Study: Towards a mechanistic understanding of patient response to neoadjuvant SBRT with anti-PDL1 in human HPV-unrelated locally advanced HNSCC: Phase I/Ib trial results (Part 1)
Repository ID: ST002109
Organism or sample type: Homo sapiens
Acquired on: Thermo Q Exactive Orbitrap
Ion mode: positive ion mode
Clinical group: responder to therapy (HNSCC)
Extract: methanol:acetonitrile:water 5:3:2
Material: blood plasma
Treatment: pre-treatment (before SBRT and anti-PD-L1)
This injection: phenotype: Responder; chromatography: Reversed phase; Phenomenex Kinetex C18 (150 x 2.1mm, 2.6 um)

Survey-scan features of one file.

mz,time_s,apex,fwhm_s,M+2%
127.058,98,3.6e4,3,-
188.128,98,3.5e4,2,-
642.107,98,3.3e4,3,-
879.283,99,6.6e4,8,-
356.069,99,5.7e4,3,-
172.977,99,4.1e4,4,-
107.071,99,4.0e4,3,-
159.101,99,3.0e4,4,-
86.061,99,1.8e5,6,-
255.232,99,1.3e5,67,-
205.086,99,7.5e4,3,-
355.025,99,7.2e4,8,-
82.066,99,5.0e4,5,-
520.138,99,4.6e4,8,-
210.061,99,4.1e4,4,-
88.113,99,4.1e4,6,-
115.059,99,4.1e4,6,-
137.071,99,3.9e4,8,-
213.149,99,3.4e4,3,-
116.043,99,3.4e4,4,-
97.065,99,3.3e4,1,-
447.099,99,3.4e4,3,-
194.118,100,2.0e5,4,-
129.102,100,5.4e4,2,-
595.136,100,5.0e4,6,-
159.969,100,5.0e4,6,-
133.050,100,3.8e4,2,-
293.234,101,2.6e5,3,-
147.056,101,2.3e5,1,-
233.077,101,1.5e5,6,-
146.045,101,1.5e5,7,-
292.956,101,1.2e5,2,-
122.097,101,1.0e5,5,-
199.180,101,7.6e4,5,-
200.128,101,5.9e4,7,-
332.048,101,5.9e4,1,-
539.145,101,5.0e4,3,-
523.094,101,4.9e4,6,-
110.072,101,4.8e4,3,-
153.993,101,4.6e4,3,-
150.091,101,4.4e4,2,-
685.201,101,3.7e4,3,-
140.107,101,3.6e4,2,-
111.056,101,1.7e5,68,-
168.123,101,7.1e4,4,-
360.150,101,5.8e4,4,-
630.106,101,5.3e4,5,-
94.066,101,4.7e4,8,-
89.507,101,3.9e4,3,-
112.018,101,3.4e4,3,-
232.154,102,2.8e5,2,-
206.085,102,1.2e5,7,-
465.128,102,1.1e5,9,-
210.112,102,5.4e4,3,-
221.117,102,5.4e4,2,-
138.091,102,4.9e4,4,-
132.085,102,4.3e4,3,-
827.920,102,2.0e5,1,-
86.061,102,1.7e5,5,-
299.061,102,1.6e5,67,-
127.050,102,1.2e5,6,-
72.045,102,1.2e5,9,-
120.081,102,1.2e5,5,-
481.157,102,1.0e5,8,-
271.227,102,9.3e4,14,-
269.210,102,7.1e4,13,-
70.066,102,6.5e4,3,-
131.974,102,5.8e4,4,-
709.934,102,2.7e5,1,-
621.318,102,2.6e5,1,-
702.213,102,1.5e5,6,-
710.221,102,1.4e5,1,-
146.117,102,1.4e5,3,-
240.180,102,1.2e5,2,-
299.079,102,1.1e5,6,-
411.172,102,1.1e5,5,-
192.138,102,9.5e4,2,-
214.122,102,7.4e4,5,-
100.113,102,7.3e4,6,-
184.097,102,6.1e4,5,-
207.033,102,6.0e4,7,-
164.070,102,4.9e4,6,-
87.081,102,3.5e4,3,-
556.173,103,2.4e5,6,-
165.031,103,2.3e5,14,-
225.060,103,2.2e5,15,-
508.188,103,2.2e5,5,-
623.135,103,2.0e5,20,-
607.171,103,1.9e5,14,-
629.105,103,1.7e5,6,-
69.046,103,1.6e5,6,-
119.090,103,1.5e5,6,-
125.107,103,1.4e5,2,-
178.084,103,1.3e5,15,-
101.060,103,1.3e5,68,-
276.180,103,1.2e5,2,-
214.035,103,1.1e5,1,-
583.207,103,1.1e5,5,-
102.536,103,1.1e5,6,-
139.075,103,1.0e5,5,-
143.118,103,1.0e5,1,-
391.109,103,1.0e5,6,-
225.043,103,9.9e4,8,-
150.128,103,9.8e4,4,-
133.086,103,8.8e4,4,-
348.013,103,8.7e4,6,-
370.023,103,7.7e4,6,-
145.061,103,7.2e4,6,-
657.225,103,7.1e4,4,-
174.112,103,7.0e4,5,-
216.123,103,6.5e4,11,-
629.152,103,6.3e4,12,-
130.069,103,5.7e4,8,-
73.533,103,5.6e4,2,-
165.091,103,4.7e4,2,-
170.117,103,2.9e5,2,-
355.070,103,2.8e5,7,-
132.081,103,2.7e5,2,-
224.063,103,2.6e5,68,-
630.192,103,2.2e5,6,-
147.056,103,2.1e5,5,-
182.985,103,2.1e5,8,-
149.045,103,2.0e5,59,-
550.099,103,1.5e5,2,-
298.081,103,1.3e5,67,-
446.120,103,1.1e5,5,-
174.012,103,1.1e5,5,-
115.076,103,1.1e5,6,-
170.060,103,1.1e5,2,-
363.035,103,1.1e5,9,-
140.070,103,1.1e5,11,-
537.149,103,1.0e5,6,-
609.145,103,9.7e4,6,-
169.122,103,7.8e4,13,-
842.187,103,7.6e4,1,-
406.138,103,7.3e4,13,-
103.059,103,6.4e4,4,-
447.117,103,6.3e4,16,-
136.112,103,6.2e4,2,-
139.112,103,6.1e4,65,-
196.096,103,5.0e4,4,-
122.060,103,4.8e4,2,-
112.051,103,4.6e4,6,-
190.107,103,4.1e4,4,-
118.065,103,2.9e5,2,-
144.081,103,2.1e5,2,-
95.086,103,1.7e5,2,-
109.102,103,1.6e5,4,-
464.224,103,1.6e5,1,-
130.065,103,1.5e5,2,-
256.175,103,1.5e5,1,-
173.130,103,1.4e5,1,-
206.094,103,1.4e5,2,-
351.012,103,9.4e4,24,-
189.067,103,6.9e4,1,-
143.073,103,6.8e4,1,-
218.138,103,6.3e4,4,-
83.050,103,5.4e4,4,-
181.988,103,5.0e4,3,-
155.107,104,2.6e5,2,-
88.040,104,2.3e5,8,-
202.086,104,1.9e5,1,-
203.066,104,1.8e5,13,-
119.085,104,1.7e5,2,-
89.060,104,9.7e4,6,-
171.101,104,8.6e4,5,-
704.211,104,7.8e4,5,-
167.070,104,7.6e4,63,-
264.181,104,7.3e4,5,-
94.546,104,6.0e4,3,-
209.154,104,4.7e4,2,-
445.120,104,2.9e5,6,-
283.175,104,2.8e5,2,-
480.157,104,2.7e5,6,-
88.040,104,2.4e5,4,-
582.206,104,2.2e5,5,-
179.091,104,2.0e5,6,-
178.134,104,2.0e5,1,-
123.041,104,1.5e5,6,-
195.993,104,1.5e5,5,-
215.128,104,1.4e5,6,-
121.029,104,1.3e5,3,-
196.060,104,1.2e5,2,-
174.149,104,1.2e5,6,-
656.225,104,1.2e5,5,-
131.053,104,1.2e5,9,-
175.071,104,1.1e5,7,-
197.128,104,1.1e5,4,-
283.262,104,1.1e5,6,-
557.174,104,1.1e5,5,-
634.105,104,1.0e5,5,-
145.097,104,9.9e4,13,-
332.205,104,9.8e4,5,-
641.107,104,9.3e4,4,-
264.090,104,9.2e4,6,-
372.022,104,9.1e4,6,-
584.205,104,8.6e4,5,-
299.257,104,8.3e4,4,-
183.138,104,8.1e4,5,-
183.102,104,8.0e4,8,-
